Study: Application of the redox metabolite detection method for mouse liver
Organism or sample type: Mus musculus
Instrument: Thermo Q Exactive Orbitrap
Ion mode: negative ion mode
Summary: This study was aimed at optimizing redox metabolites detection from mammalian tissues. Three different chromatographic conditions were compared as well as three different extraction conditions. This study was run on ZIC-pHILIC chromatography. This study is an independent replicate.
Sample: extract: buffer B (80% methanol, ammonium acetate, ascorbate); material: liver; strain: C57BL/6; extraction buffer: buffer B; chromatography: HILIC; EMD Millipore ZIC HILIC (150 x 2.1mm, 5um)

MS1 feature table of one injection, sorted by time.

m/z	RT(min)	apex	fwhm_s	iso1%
195.069	8.68	6.7e4	7	-
188.939	8.68	3.3e4	10	-
223.134	8.68	2.7e4	9	-
126.020	8.68	2.6e4	10	-
227.129	8.68	2.1e4	4	-
372.103	8.70	2.3e4	9	-
195.063	8.71	1.4e5	12	-
198.059	8.71	5.9e4	16	-
258.047	8.71	5.5e4	10	-
195.123	8.71	5.2e4	6	-
191.067	8.71	4.8e4	22	-
417.071	8.71	4.5e4	6	-
159.030	8.71	4.1e4	21	-
282.008	8.71	3.1e4	7	-
563.165	8.71	3.0e4	7	-
332.558	8.71	2.4e4	9	-
321.081	8.71	2.4e4	7	-
244.031	8.71	2.4e4	4	-
321.211	8.71	2.4e4	4	-
422.089	8.71	2.3e4	12	-
290.125	8.71	2.2e4	4	-
519.264	8.71	2.1e4	4	-
265.164	8.71	2.1e4	22	-
249.171	8.71	2.0e4	6	-
303.125	8.72	3.2e4	18	-
99.009	8.73	9.7e4	9	-
310.102	8.73	9.6e4	13	26
123.061	8.73	7.4e4	10	-
143.556	8.73	5.0e4	13	-
125.900	8.73	4.9e4	15	-
279.053	8.73	4.3e4	4	-
332.084	8.73	4.1e4	10	-
105.936	8.73	3.9e4	42	-
154.015	8.73	3.8e4	29	-
96.985	8.73	3.6e4	25	-
360.123	8.73	3.3e4	25	-
353.090	8.73	2.8e4	4	-
293.069	8.73	2.8e4	6	-
439.149	8.73	2.3e4	9	-
73.793	8.73	2.3e4	12	-
307.085	8.75	8.3e4	22	-
149.097	8.75	4.9e4	26	-
169.992	8.75	4.6e4	38	-
375.115	8.75	4.3e4	15	-
92.022	8.75	4.3e4	32	-
127.002	8.75	3.3e4	7	-
194.980	8.75	3.0e4	6	-
544.157	8.75	3.0e4	4	-
73.793	8.75	2.4e4	10	-
96.977	8.78	1.1e5	22	-
289.124	8.78	1.0e5	11	-
137.036	8.78	8.7e4	16	-
421.587	8.78	7.5e4	12	-
331.114	8.78	7.3e4	9	-
136.052	8.78	6.4e4	13	-
227.993	8.78	5.7e4	12	-
118.966	8.78	4.0e4	6	-
111.020	8.78	3.7e4	9	-
343.137	8.78	3.4e4	5	-
211.084	8.78	3.2e4	16	-
367.048	8.78	2.6e4	10	-
514.284	8.78	2.4e4	4	-
252.030	8.78	2.4e4	10	-
285.027	8.78	2.3e4	10	-
307.114	8.78	2.2e4	7	-
253.144	8.78	2.0e4	4	-
248.065	8.80	4.9e4	9	-
401.076	8.80	6.8e4	13	-
113.036	8.80	5.2e4	21	-
305.065	8.80	3.3e4	9	-
170.997	8.80	3.3e4	7	-
462.097	8.80	2.8e4	10	-
306.088	8.80	2.6e4	16	-
277.033	8.80	2.5e4	12	-
105.056	8.80	2.5e4	6	-
166.051	8.80	2.3e4	6	-
310.115	8.82	6.1e4	6	-
365.052	8.82	5.4e4	12	-
287.010	8.82	5.2e4	4	-
229.988	8.82	2.2e4	7	-
463.093	8.83	1.2e5	16	17
181.029	8.83	1.1e5	15	-
83.014	8.83	1.0e5	7	-
155.059	8.83	9.3e4	13	-
417.188	8.83	8.5e4	12	34
110.072	8.83	6.3e4	10	-
196.011	8.83	5.8e4	16	-
187.098	8.83	4.4e4	9	-
125.001	8.83	4.3e4	12	-
340.204	8.83	4.2e4	34	-
239.140	8.83	4.1e4	38	-
137.987	8.83	3.8e4	15	-
274.177	8.83	3.3e4	7	-
263.071	8.83	2.9e4	6	-
183.968	8.83	2.4e4	6	-
159.103	8.83	2.3e4	10	-
297.244	8.83	2.3e4	4	-
267.144	8.83	2.2e4	10	-
270.003	8.83	2.1e4	6	-
231.088	8.83	2.0e4	7	-
233.191	8.83	2.0e4	15	-
244.985	8.83	2.0e4	6	-
282.034	8.85	9.0e4	25	-
301.059	8.85	1.3e5	7	-
187.025	8.85	1.1e5	6	-
107.036	8.85	8.5e4	6	-
393.542	8.85	5.2e4	8	-
473.240	8.85	4.5e4	12	-
294.181	8.85	3.0e4	10	-
234.697	8.85	3.0e4	7	-
151.051	8.85	2.8e4	16	-
157.051	8.85	2.8e4	9	-
323.041	8.85	2.6e4	4	-
251.165	8.85	2.2e4	7	-
293.143	8.85	2.0e4	4	-
361.008	8.87	9.0e4	15	-
310.126	8.87	8.6e4	13	-
72.993	8.88	5.5e4	36	-
169.087	8.88	5.4e4	15	-
315.024	8.88	5.2e4	6	-
370.114	8.88	4.8e4	13	-
169.123	8.88	4.6e4	13	-
383.551	8.88	4.5e4	16	-
166.023	8.88	4.3e4	27	-
127.040	8.88	3.4e4	15	-
192.988	8.88	3.3e4	7	-
505.248	8.88	3.1e4	12	-
238.128	8.88	2.4e4	7	-
86.033	8.88	2.3e4	6	-
499.107	8.88	2.2e4	4	-
327.180	8.88	2.2e4	6	-
227.129	8.88	2.0e4	4	-
514.102	8.90	4.4e4	6	-
83.014	8.90	1.1e5	16	-
297.153	8.90	1.1e5	20	-
268.104	8.90	8.3e4	9	-
445.083	8.90	8.0e4	13	25
326.188	8.90	6.2e4	39	-
150.002	8.90	6.2e4	9	-
309.174	8.90	5.8e4	22	-
277.059	8.90	5.5e4	10	-
207.012	8.90	5.4e4	24	-
385.116	8.90	4.6e4	12	-
194.083	8.90	4.3e4	18	-
116.080	8.90	3.8e4	24	-
413.135	8.90	3.7e4	7	-
226.049	8.90	3.6e4	6	-
221.182	8.90	3.4e4	9	-
436.114	8.90	2.9e4	4	-
337.206	8.90	2.9e4	10	-
236.105	8.90	2.8e4	4	-
199.134	8.90	2.7e4	10	-
152.035	8.90	2.5e4	9	-
262.153	8.90	2.4e4	7	-
252.073	8.90	2.3e4	6	-
250.152	8.90	2.3e4	4	-
444.087	8.90	2.2e4	9	-
472.582	8.90	2.1e4	7	-
326.053	8.90	2.0e4	6	-
353.008	8.92	2.1e4	6	-
368.038	8.93	1.4e5	16	14
228.081	8.93	1.0e5	15	-
555.156	8.93	9.5e4	9	20
123.997	8.93	7.8e4	10	-
231.099	8.93	7.0e4	12	-
312.172	8.93	6.8e4	12	-
162.049	8.93	5.8e4	25	-
548.101	8.93	5.1e4	9	-
408.045	8.93	4.8e4	14	-
554.159	8.93	4.8e4	12	-
491.124	8.93	4.6e4	10	-
603.160	8.93	4.1e4	10	-
353.201	8.93	3.8e4	13	-
640.052	8.93	3.7e4	10	-
241.145	8.93	3.7e4	9	-
318.003	8.93	3.5e4	6	-
280.236	8.93	3.3e4	7	-
491.232	8.93	3.2e4	6	-
287.011	8.93	2.7e4	6	-
322.094	8.93	2.0e4	9	-
316.116	8.95	4.4e4	15	-
218.010	8.95	1.4e5	16	-
130.051	8.95	1.0e5	16	-
328.117	8.95	7.5e4	14	-
246.098	8.95	7.3e4	6	-
381.543	8.95	6.8e4	7	-
127.006	8.95	6.6e4	9	-
102.028	8.95	5.8e4	36	-
436.160	8.95	5.8e4	12	-
205.052	8.95	5.6e4	21	-
269.088	8.95	5.2e4	7	-
166.018	8.95	4.3e4	6	-
304.980	8.95	4.1e4	12	-
347.076	8.95	3.9e4	11	-
120.038	8.95	3.7e4	15	-
92.022	8.95	3.7e4	9	-
297.973	8.95	3.1e4	7	-
305.212	8.95	3.1e4	10	-
239.202	8.95	2.9e4	4	-
320.067	8.95	2.6e4	6	-
603.126	8.95	2.4e4	9	-
308.042	8.95	2.1e4	10	-
279.053	8.97	1.4e5	3	-
339.074	8.97	4.7e4	5	-
107.036	8.98	1.2e5	6	-
111.009	8.98	9.4e4	131	-
103.999	8.98	7.1e4	49	-
368.078	8.98	6.7e4	6	-
202.072	8.98	6.3e4	15	-
503.142	8.98	5.6e4	3	-
78.958	8.98	5.4e4	12	-
316.035	8.98	4.9e4	15	-
277.038	8.98	4.7e4	3	-
172.010	8.98	3.7e4	7	-
310.997	8.98	3.6e4	9	-
298.047	8.98	2.5e4	4	-
346.127	8.98	2.5e4	9	-
564.998	8.98	2.4e4	7	-
287.064	8.98	2.3e4	4	-
365.008	8.98	2.1e4	6	-
125.024	9.00	1.4e5	33	-
123.991	9.00	7.6e4	13	-
534.105	9.00	7.4e4	13	-
266.151	9.00	5.4e4	16	-
137.967	9.00	3.6e4	6	-
346.028	9.00	3.4e4	4	-
506.125	9.00	3.3e4	13	-
371.084	9.00	3.1e4	13	-
321.211	9.00	2.9e4	4	-
313.035	9.00	2.8e4	4	-
378.073	9.00	2.7e4	12	-
223.077	9.00	2.5e4	6	-
653.124	9.00	2.4e4	9	-
618.070	9.02	6.5e4	16	-
693.123	9.03	1.3e5	10	26
379.069	9.03	1.2e5	18	-
142.015	9.03	1.2e5	15	-
242.080	9.03	1.1e5	13	-
522.088	9.03	1.0e5	7	27
526.119	9.03	9.0e4	14	-
88.004	9.03	8.4e4	76	-
286.978	9.03	8.2e4	20	-
149.097	9.03	7.9e4	12	-
70.030	9.03	5.5e4	13	-
631.142	9.03	5.5e4	10	-
242.221	9.03	5.4e4	4	-
185.118	9.03	4.8e4	9	-
253.002	9.03	3.6e4	9	-
292.036	9.03	3.5e4	6	-
98.007	9.03	3.1e4	6	-
528.107	9.03	3.1e4	12	-
397.080	9.03	2.5e4	13	-
269.212	9.03	2.4e4	3	-
249.171	9.03	2.2e4	4	-
280.207	9.03	2.2e4	7	-
313.165	9.03	2.1e4	6	-
424.033	9.05	8.6e4	9	-
351.057	9.05	2.6e4	6	-
721.103	9.05	1.2e5	12	-
106.981	9.05	1.1e5	22	-
124.044	9.05	8.7e4	19	-
211.001	9.05	8.6e4	15	-
124.022	9.05	6.9e4	15	-
218.067	9.05	6.5e4	12	-
500.054	9.05	6.0e4	12	-
596.086	9.05	6.0e4	12	8
99.045	9.05	5.4e4	60	-
136.040	9.05	5.4e4	54	-
97.029	9.05	5.2e4	36	-
141.007	9.05	5.2e4	16	-
107.050	9.05	3.8e4	472	-
493.123	9.05	3.1e4	3	-
335.096	9.05	3.1e4	4	-
373.057	9.05	2.5e4	10	-
374.054	9.08	1.0e5	12	20
353.097	9.08	8.8e4	15	-
846.120	9.08	7.1e4	9	-
743.085	9.08	6.9e4	13	-
359.043	9.08	5.5e4	11	-
72.017	9.08	4.8e4	36	-
251.026	9.08	4.2e4	6	-
971.135	9.08	3.2e4	6	-
494.055	9.08	3.2e4	4	-
533.109	9.08	3.0e4	3	-
527.121	9.08	2.5e4	3	-
624.069	9.10	1.4e5	15	-
874.102	9.10	9.0e4	12	-
771.068	9.10	7.6e4	13	-
339.074	9.10	7.5e4	4	-
374.037	9.10	7.1e4	13	-
396.019	9.10	5.9e4	13	-
319.048	9.10	4.9e4	12	-
152.035	9.10	4.0e4	15	-
220.147	9.10	3.9e4	4	-
249.171	9.10	3.2e4	6	-
288.120	9.10	3.1e4	4	-
385.105	9.10	3.0e4	4	-
381.085	9.10	2.9e4	9	-
403.556	9.10	2.7e4	3	-
537.000	9.10	2.5e4	4	-
223.134	9.10	2.4e4	14	-
458.126	9.10	2.4e4	10	-
749.086	9.13	1.2e5	15	-
273.000	9.13	1.1e5	27	-
501.047	9.13	8.6e4	13	-
193.035	9.13	6.8e4	22	-
533.067	9.13	6.7e4	11	34
331.000	9.13	4.0e4	12	-
123.009	9.13	4.0e4	22	-
93.001	9.13	3.4e4	12	-
288.076	9.13	2.9e4	7	-
305.065	9.13	2.4e4	10	-
419.997	9.13	2.3e4	4	-
302.100	9.13	2.3e4	17	-
124.018	9.15	1.3e5	4	-
130.087	9.15	6.9e4	69	-
411.984	9.15	6.9e4	18	-
253.057	9.15	5.3e4	16	-
896.083	9.15	3.9e4	9	-
558.982	9.15	3.9e4	7	-
117.056	9.15	3.7e4	49	-
523.029	9.15	3.6e4	17	-
185.118	9.15	3.2e4	78	-
245.078	9.15	2.8e4	6	-
250.020	9.15	2.8e4	6	-
625.071	9.15	2.5e4	10	-
668.032	9.15	2.4e4	10	-
394.966	9.18	1.5e5	4	-
250.026	9.18	8.3e4	17	-
543.016	9.18	7.4e4	13	-
646.051	9.18	6.4e4	15	-
626.064	9.18	4.0e4	15	-
396.007	9.18	3.9e4	15	-
320.066	9.18	3.7e4	13	-
751.083	9.18	3.3e4	7	-
368.078	9.18	3.0e4	3	-
101.072	9.18	2.9e4	12	-
273.008	9.18	2.6e4	16	-
269.212	9.18	2.4e4	4	-
289.002	9.18	2.2e4	7	-
399.096	9.18	2.0e4	9	-
109.041	9.20	9.6e4	16	-
279.053	9.20	8.0e4	7	-
124.016	9.20	7.1e4	24	-
108.012	9.20	6.4e4	13	-
339.074	9.20	5.9e4	4	-
125.035	9.20	5.7e4	21	-
272.008	9.20	5.1e4	4	-
793.049	9.20	3.0e4	6	-
111.045	9.20	2.6e4	25	-
337.206	9.20	2.3e4	3	-
227.129	9.20	2.3e4	5	-
280.207	9.20	2.2e4	4	-
146.059	9.23	1.1e5	15	-
542.059	9.23	6.7e4	12	-
254.221	9.23	4.7e4	6	-
150.002	9.23	4.1e4	111	-
125.900	9.23	3.6e4	7	-
665.071	9.23	3.4e4	9	-
133.066	9.23	3.2e4	12	-
493.261	9.23	2.0e4	5	-
418.001	9.25	9.9e4	10	-
912.136	9.25	7.5e4	9	-
374.070	9.25	5.5e4	7	-
128.055	9.25	4.4e4	15	-
392.087	9.25	4.4e4	9	-
92.022	9.25	4.3e4	52	-
159.030	9.25	3.7e4	10	-
308.024	9.25	3.6e4	12	-
808.175	9.25	3.6e4	7	-
308.033	9.25	2.7e4	10	-
280.236	9.25	2.7e4	18	-
270.077	9.25	2.6e4	8	-
183.968	9.25	2.5e4	10	-
310.997	9.25	2.5e4	13	-
223.077	9.25	2.4e4	3	-
580.035	9.25	2.2e4	4	-
231.062	9.25	2.2e4	3	-
73.570	9.28	7.3e4	15	-
439.056	9.28	5.5e4	9	-
934.117	9.28	5.2e4	9	-
73.568	9.28	4.9e4	16	-
182.010	9.28	4.8e4	10	-
333.001	9.28	4.4e4	11	-
187.109	9.28	3.5e4	13	-
433.039	9.28	3.2e4	10	-
564.999	9.28	2.7e4	9	-
144.078	9.28	2.6e4	12	-
168.047	9.28	2.6e4	7	-
168.949	9.28	2.4e4	7	-
151.077	9.28	2.4e4	7	-
313.071	9.29	4.6e4	9	-
121.041	9.30	1.2e5	24	-
170.046	9.30	1.0e5	16	-
96.977	9.30	1.0e5	10	-
809.103	9.30	1.0e5	10	-
201.020	9.30	5.4e4	16	-
299.025	9.30	4.9e4	20	-
830.157	9.30	4.3e4	9	-
126.056	9.30	3.1e4	9	-
